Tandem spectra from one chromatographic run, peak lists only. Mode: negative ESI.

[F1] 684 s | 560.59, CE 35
m/z	abundance
502.77	100
444.79	42
442.75	21
500.67	19
524.62	6
492.86	6

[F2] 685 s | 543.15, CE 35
m/z	abundance
505.26	100
506.25	45
507.32	16

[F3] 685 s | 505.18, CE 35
m/z	abundance
325.13	100
270.88	71
268.74	63
179.01	26
221.07	23
160.99	20
388.75	20
386.78	20
272.86	18
468.69	18

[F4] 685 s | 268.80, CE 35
m/z	abundance
210.79	100
208.89	21
152.87	14
150.86	10
94.88	4
92.77	4

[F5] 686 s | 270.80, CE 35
m/z	abundance
212.85	100
210.79	65
152.87	23
154.90	13
94.86	8
234.90	8

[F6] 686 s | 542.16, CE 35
m/z	abundance
505.29	100
506.24	17

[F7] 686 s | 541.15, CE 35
m/z	abundance
505.24	100
506.23	27
507.22	15

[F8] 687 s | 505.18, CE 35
m/z	abundance
270.91	100
325.26	70
268.86	56
178.97	39
221.10	34
161.00	30
446.75	23
272.82	21
386.61	18
388.73	16

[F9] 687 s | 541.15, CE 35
m/z	abundance
505.22	100
506.22	21

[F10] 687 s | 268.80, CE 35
m/z	abundance
210.84	100
208.92	26
152.87	14
150.87	9
94.86	4
92.84	4

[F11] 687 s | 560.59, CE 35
m/z	abundance
502.70	100
444.70	43
500.68	25
442.74	19
326.80	5

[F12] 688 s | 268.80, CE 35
m/z	abundance
210.89	100
208.89	28
152.85	16
150.84	10
92.83	6

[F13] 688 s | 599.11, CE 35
m/z	abundance
563.25	100
530.57	91
514.63	40
462.72	14
522.71	11
524.71	11
472.79	9
541.04	6
480.79	5
512.66	4

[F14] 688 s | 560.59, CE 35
m/z	abundance
502.68	100
444.62	47
442.69	29
500.70	23
326.81	4

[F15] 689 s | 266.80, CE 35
m/z	abundance
208.88	100
150.88	21
92.87	8

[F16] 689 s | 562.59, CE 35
m/z	abundance
504.61	100
446.68	43
444.72	40
502.69	37
442.78	6
505.34	6
328.81	4

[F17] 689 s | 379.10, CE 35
m/z	abundance
343.18	100

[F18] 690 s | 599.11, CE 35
m/z	abundance
563.14	100
530.58	60
514.71	33
522.68	12
552.87	9
524.59	9
472.73	8
480.84	7
462.78	6
464.65	5

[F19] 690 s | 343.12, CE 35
m/z	abundance
178.99	100
268.86	47
160.84	25
225.05	22
118.95	22
112.99	20
143.00	20
163.11	9
266.93	8
100.92	8

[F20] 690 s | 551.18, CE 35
m/z	abundance
492.74	100
482.75	36
434.88	23
490.73	19
466.63	17
268.65	12
515.29	9
504.97	7
286.71	6
306.88	5

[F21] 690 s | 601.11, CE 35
m/z	abundance
532.68	100
516.72	62
565.13	58
563.09	46
564.24	34
554.88	11
526.64	11
458.64	8
464.65	8
540.62	7

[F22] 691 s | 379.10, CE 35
m/z	abundance
343.15	100

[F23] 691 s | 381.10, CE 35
m/z	abundance
343.17	100
344.14	24
345.19	11

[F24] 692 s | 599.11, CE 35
m/z	abundance
563.24	100
530.73	75
514.66	38
522.66	11
462.75	9
524.64	8
472.69	6
552.81	6
466.64	6
464.81	5

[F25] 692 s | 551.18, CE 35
m/z	abundance
492.71	100
466.81	65
482.96	47
268.74	35
282.96	31
514.83	27
490.64	26
476.63	22
434.67	22
284.99	22

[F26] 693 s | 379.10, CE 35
m/z	abundance
343.17	100

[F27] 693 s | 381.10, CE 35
m/z	abundance
343.13	100
344.18	28
345.28	10

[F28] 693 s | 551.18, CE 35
m/z	abundance
492.88	100
483.17	83
476.26	64
286.84	37
270.89	34
401.27	33
418.82	32
432.81	24
300.97	23
417.15	21

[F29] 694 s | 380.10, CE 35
m/z	abundance
344.12	100
343.14	39

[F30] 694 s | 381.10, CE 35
m/z	abundance
343.21	100
344.18	21
345.15	9

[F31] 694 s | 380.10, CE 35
m/z	abundance
344.18	100
343.26	70

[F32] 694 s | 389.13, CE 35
m/z	abundance
270.85	100
272.88	64
268.83	43
343.03	17
358.34	7
370.37	6
124.10	5
328.96	5

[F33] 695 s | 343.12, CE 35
m/z	abundance
178.91	100
180.04	24
118.94	22
143.00	19
112.97	19
161.05	16
130.90	7
148.86	7
100.97	6
114.04	6

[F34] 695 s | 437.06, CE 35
m/z	abundance
401.24	100
284.91	15
268.84	10
379.15	7
398.45	6
286.80	4

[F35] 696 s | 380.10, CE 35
m/z	abundance
343.15	100
344.19	98

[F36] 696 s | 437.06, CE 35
m/z	abundance
401.09	100
269.05	22
300.85	20
286.98	14
379.18	12
288.97	9
353.01	9
294.90	5
370.70	5

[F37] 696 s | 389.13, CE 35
m/z	abundance
270.81	100
272.95	75
226.31	12
232.20	10

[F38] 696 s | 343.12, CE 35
m/z	abundance
178.94	100
112.90	23
179.98	23
143.06	20
160.94	16
118.97	12
130.90	8
100.98	7
119.96	5
143.94	5

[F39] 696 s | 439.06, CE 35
m/z	abundance
410.26	100
402.28	62
400.54	56
365.17	49
154.99	47
421.24	45
291.00	36
403.28	29
348.18	23
248.23	20

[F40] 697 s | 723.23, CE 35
m/z	abundance
649.35	100
378.82	75
607.16	45
590.92	34
647.87	30
665.62	28
591.68	20
560.30	20
687.01	20
664.79	19

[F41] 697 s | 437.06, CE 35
m/z	abundance
401.19	100

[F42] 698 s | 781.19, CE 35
m/z	abundance
436.64	100
712.25	30
744.66	29
705.41	26
669.36	19
765.98	16
523.80	14
437.27	14
745.36	13
763.41	8

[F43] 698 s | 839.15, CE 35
m/z	abundance
495.00	100
803.22	25
494.16	21
764.52	18
707.28	17
459.45	15
705.34	14
779.79	13
720.93	10
379.22	10

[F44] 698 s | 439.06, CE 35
m/z	abundance
403.09	100
401.19	48
402.19	20
379.48	4

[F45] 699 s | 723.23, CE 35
m/z	abundance
379.16	100
685.31	38
679.15	30
686.24	27
342.98	15
506.17	13
343.59	10
591.04	7
378.19	6
279.00	5

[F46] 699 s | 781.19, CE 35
m/z	abundance
744.88	100
707.10	93
724.24	85
705.31	54
742.61	51
761.17	47
743.44	30
744.14	29
745.52	23
426.49	12

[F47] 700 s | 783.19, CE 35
m/z	abundance
725.02	100
438.95	76
709.20	64
637.14	55
590.96	33
670.27	29
692.47	26
666.94	23
765.83	10

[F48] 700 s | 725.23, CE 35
m/z	abundance
381.16	100
380.14	93
707.51	91
541.15	74
577.98	63
378.97	51
440.69	47
667.22	43
342.77	40
688.15	39

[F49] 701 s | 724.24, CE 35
m/z	abundance
688.33	100
666.29	100
704.68	55
541.10	29
358.52	19
606.37	16
380.02	16

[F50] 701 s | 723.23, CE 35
m/z	abundance
379.07	100
343.15	13
705.91	8
377.21	6

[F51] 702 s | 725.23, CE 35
m/z	abundance
381.12	100
689.21	89
379.21	35
380.13	27
343.27	27
667.37	21
357.42	20
705.04	15
707.44	15
393.06	14

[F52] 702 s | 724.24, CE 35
m/z	abundance
593.28	100
707.37	88
343.96	52
379.21	47
380.03	32

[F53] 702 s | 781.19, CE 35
m/z	abundance
669.20	100
743.26	95
744.34	76
731.30	32
705.41	19
613.01	17
706.09	12

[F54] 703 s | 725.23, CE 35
m/z	abundance
381.09	100
343.02	45
667.32	41
705.25	40
689.03	30
345.37	28
379.54	26
219.39	21
362.99	13
380.32	8

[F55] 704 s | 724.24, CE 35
m/z	abundance
705.08	100
650.46	65

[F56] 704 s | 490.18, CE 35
m/z	abundance
145.96	100
343.23	30

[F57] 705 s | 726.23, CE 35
m/z	abundance
667.39	100
380.97	62
381.76	40
346.12	38
550.11	35
442.62	27
343.17	25
689.46	23
636.19	14
706.17	10

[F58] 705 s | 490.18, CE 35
m/z	abundance
146.02	100
343.22	30

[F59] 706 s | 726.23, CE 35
m/z	abundance
381.27	100
382.08	54
689.63	53
344.16	36
666.09	30
543.21	17

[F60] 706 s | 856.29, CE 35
m/z	abundance
512.25	100
599.28	25
343.22	23
505.22	19
379.30	9
544.08	8
643.18	8
765.78	6
511.21	5

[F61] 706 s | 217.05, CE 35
m/z	abundance
181.01	100

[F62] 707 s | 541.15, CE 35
m/z	abundance
505.22	100

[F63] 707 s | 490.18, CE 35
m/z	abundance
145.94	100
343.24	38

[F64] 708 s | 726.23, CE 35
m/z	abundance
668.03	100
380.86	28
343.16	27
382.32	21
336.01	15

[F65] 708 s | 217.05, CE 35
m/z	abundance
180.99	100

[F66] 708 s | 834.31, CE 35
m/z	abundance
490.35	100
814.23	53
343.80	28
665.30	23
419.07	22
816.31	21
315.02	17
671.98	13
552.37	8

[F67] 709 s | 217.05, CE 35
m/z	abundance
181.01	100

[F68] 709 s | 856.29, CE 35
m/z	abundance
512.31	100
541.19	18
380.08	6
475.20	6
272.33	5
505.43	4

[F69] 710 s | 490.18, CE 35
m/z	abundance
145.96	100
147.05	34
309.01	9
343.78	9

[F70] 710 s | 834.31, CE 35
m/z	abundance
490.30	100
816.69	57
673.11	43
541.51	42
499.22	40
672.19	33
656.14	33
665.26	25
714.24	15

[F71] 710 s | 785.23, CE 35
m/z	abundance
439.52	100
440.91	92
528.42	35
637.38	30
711.25	27
563.33	24
426.04	15
440.15	12
347.30	11

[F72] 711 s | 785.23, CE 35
m/z	abundance
441.23	100
637.19	71
440.23	35
527.30	31
438.98	26
541.26	18
405.10	13
443.93	12
628.98	10
728.47	8

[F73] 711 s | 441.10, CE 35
m/z	abundance
343.14	100

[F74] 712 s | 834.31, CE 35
m/z	abundance
490.17	100
773.74	79
815.19	44
816.48	42
671.32	37
736.04	25
665.31	14
714.49	11

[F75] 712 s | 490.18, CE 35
m/z	abundance
145.99	100
147.03	33
344.29	22
343.24	17
322.19	5

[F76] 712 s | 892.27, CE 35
m/z	abundance
736.32	100
854.30	52

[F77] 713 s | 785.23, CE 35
m/z	abundance
441.23	100
423.17	45
382.24	36
442.94	34
637.46	31
403.46	29
741.77	20
628.36	12
623.87	12
767.11	11

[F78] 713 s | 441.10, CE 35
m/z	abundance
343.22	100
423.11	5

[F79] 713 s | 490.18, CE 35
m/z	abundance
145.91	100
344.18	67
147.06	57
343.16	23
309.11	14
472.94	5

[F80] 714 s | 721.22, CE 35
m/z	abundance
377.11	100
601.21	28
685.62	25
682.79	21
683.41	19
435.19	11
360.87	11
379.26	9
464.05	8
503.35	8

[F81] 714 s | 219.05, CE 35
m/z	abundance
181.02	100
175.01	7
183.14	5

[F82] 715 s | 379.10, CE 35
m/z	abundance
343.16	100

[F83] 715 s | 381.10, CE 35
m/z	abundance
343.19	100
344.18	18
345.22	9

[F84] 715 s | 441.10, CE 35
m/z	abundance
343.13	100
423.25	6

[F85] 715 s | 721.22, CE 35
m/z	abundance
375.24	100
498.11	77
376.96	55
685.06	31
379.01	30
585.46	21
683.40	21
601.41	10
599.00	7

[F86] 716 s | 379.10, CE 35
m/z	abundance
343.14	100

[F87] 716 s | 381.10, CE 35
m/z	abundance
343.15	100
344.16	27
345.22	11

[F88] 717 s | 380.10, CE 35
m/z	abundance
344.14	100
343.17	65

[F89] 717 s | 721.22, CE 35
m/z	abundance
703.22	100
306.14	44
378.95	37
340.52	28

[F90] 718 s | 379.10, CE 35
m/z	abundance
343.15	100

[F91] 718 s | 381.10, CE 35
m/z	abundance
343.17	100
344.14	26
345.17	9

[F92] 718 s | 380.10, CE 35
m/z	abundance
343.18	100
344.17	89

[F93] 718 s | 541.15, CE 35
m/z	abundance
505.25	100
379.09	19

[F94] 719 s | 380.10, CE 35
m/z	abundance
344.18	100
343.15	92

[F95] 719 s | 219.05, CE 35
m/z	abundance
181.08	100
183.04	5

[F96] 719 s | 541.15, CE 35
m/z	abundance
505.29	100
379.12	12

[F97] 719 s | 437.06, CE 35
m/z	abundance
401.13	100
255.25	42
226.00	30
128.08	22
256.78	22

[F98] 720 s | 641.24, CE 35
m/z	abundance
379.35	100
297.46	99
505.44	94
350.63	76
296.19	40

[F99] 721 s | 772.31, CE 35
m/z	abundance
428.26	100
611.13	55
641.27	50
258.82	25
507.12	24
262.82	23
733.54	19

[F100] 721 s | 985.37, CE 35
m/z	abundance
968.66	100
322.71	100
965.80	54

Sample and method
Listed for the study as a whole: food metagenome, blank sample
Instrument: LTQ-FT (Thermo Fisher Scientific)
Sample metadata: food: Pork hum; organism: food metagenome
Dataset: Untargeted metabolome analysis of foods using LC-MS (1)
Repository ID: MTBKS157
